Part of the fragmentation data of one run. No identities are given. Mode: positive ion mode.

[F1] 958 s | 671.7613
mz,intensity
667.447,4
667.779,22
668.117,100
668.282,4
668.366,6
668.449,95
668.787,43
669.119,18
669.459,8
669.786,6

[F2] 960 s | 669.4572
mz,intensity
667.448,94
667.783,100
669.450,2

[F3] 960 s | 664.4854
mz,intensity
380.240,53
389.244,89
409.259,88
438.282,84
447.289,100
467.302,87
496.323,70
505.330,76
525.345,49
621.417,52

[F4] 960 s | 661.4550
mz,intensity
186.120,62
371.236,49
389.247,74
409.260,73
438.283,58
447.287,100
467.300,89
496.322,58
505.324,58
563.364,48

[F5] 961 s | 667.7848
mz,intensity
380.240,1
389.245,2
409.264,1
438.283,1
447.288,1
496.322,1
505.330,1
563.369,2
621.406,1
667.785,100

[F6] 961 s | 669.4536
mz,intensity
438.281,1
667.450,100
667.638,1
667.785,100
669.458,1

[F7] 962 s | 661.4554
mz,intensity
186.125,59
351.220,76
389.244,80
409.262,100
438.279,92
447.290,71
467.302,94
467.808,54
496.325,60
505.324,54

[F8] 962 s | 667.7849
mz,intensity
380.239,1
389.247,2
409.764,1
438.283,1
447.287,1
467.305,1
505.329,1
563.371,1
621.414,1
667.786,100

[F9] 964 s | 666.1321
mz,intensity
313.197,46
380.244,55
389.247,65
409.260,54
438.282,81
447.289,100
467.305,76
496.326,55
525.349,47
621.415,63

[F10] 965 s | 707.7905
mz,intensity
661.448,19
661.753,22
667.454,23
667.764,40
668.100,28
668.453,28
682.803,19
687.470,18
703.521,17
707.785,100

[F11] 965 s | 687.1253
mz,intensity
525.347,6
527.813,5
667.120,7
667.213,5
667.451,86
667.784,100
667.946,5
668.118,43
668.446,29
687.126,62

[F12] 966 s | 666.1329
mz,intensity
380.241,82
389.247,100
409.262,77
409.766,67
438.286,89
447.290,96
467.307,99
505.332,79
563.371,75
621.405,76

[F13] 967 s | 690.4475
mz,intensity
226.951,7
667.448,91
667.787,100
668.118,98
668.450,30
668.796,10
686.798,9
687.126,12
687.466,20
687.801,9

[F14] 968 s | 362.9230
mz,intensity
90.977,17
119.065,10
158.962,100
162.019,12
199.102,10
202.016,10
210.193,11
226.951,43
301.232,12
361.153,30

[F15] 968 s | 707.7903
mz,intensity
661.774,12
667.448,10
667.773,9
667.780,11
686.423,11
686.464,11
686.798,17
687.135,21
687.474,16
707.789,100

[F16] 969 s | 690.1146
mz,intensity
226.952,7
667.454,85
667.787,100
668.122,58
668.454,29
668.790,8
686.797,9
687.131,25
687.469,10
687.805,7

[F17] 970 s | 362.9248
mz,intensity
90.980,12
91.977,9
107.079,12
158.963,100
167.993,14
176.974,9
203.089,9
226.950,35
227.032,9
268.063,11

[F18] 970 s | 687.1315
mz,intensity
158.965,3
505.339,3
554.374,3
667.453,100
667.787,80
668.121,52
668.371,3
668.453,17
668.787,5
687.136,46

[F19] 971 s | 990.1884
mz,intensity
99.080,5
158.965,7
186.128,8
226.952,11
389.247,5
430.912,7
447.299,6
563.374,6
737.511,5
990.190,100

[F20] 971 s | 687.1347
mz,intensity
226.948,6
273.184,8
447.286,7
496.333,7
496.825,6
667.454,96
667.790,100
668.119,44
668.457,19
687.138,88

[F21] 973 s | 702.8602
mz,intensity
117.089,5
158.963,29
179.069,6
226.950,100
228.952,4
233.170,4
294.939,6
362.923,17
505.337,6
621.405,5

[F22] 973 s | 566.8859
mz,intensity
158.963,48
223.912,5
226.949,100
227.005,5
227.951,14
292.897,4
309.115,4
362.865,5
362.931,7
527.399,4

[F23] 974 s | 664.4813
mz,intensity
233.174,60
371.240,41
389.249,100
409.263,53
438.283,64
438.785,43
447.293,88
505.331,55
563.371,53
621.418,46

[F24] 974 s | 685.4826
mz,intensity
117.092,47
331.211,55
351.215,40
380.244,67
438.290,92
447.288,60
467.308,62
563.377,100
621.414,43
679.457,42

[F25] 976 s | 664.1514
mz,intensity
117.093,85
175.134,64
389.253,69
409.272,76
438.288,50
447.294,51
467.318,42
505.334,100
563.369,45
621.415,49

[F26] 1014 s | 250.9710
mz,intensity
97.996,19
105.933,17
113.961,13
115.959,100
133.969,24
165.003,13
168.921,14
178.922,13
192.942,15
228.962,12

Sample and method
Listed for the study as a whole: Homo sapiens, Rattus norvegicus
Instrument: maXis
Preparation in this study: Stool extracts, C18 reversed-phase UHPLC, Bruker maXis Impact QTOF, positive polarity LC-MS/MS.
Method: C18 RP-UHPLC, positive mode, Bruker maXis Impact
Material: stool
Dataset: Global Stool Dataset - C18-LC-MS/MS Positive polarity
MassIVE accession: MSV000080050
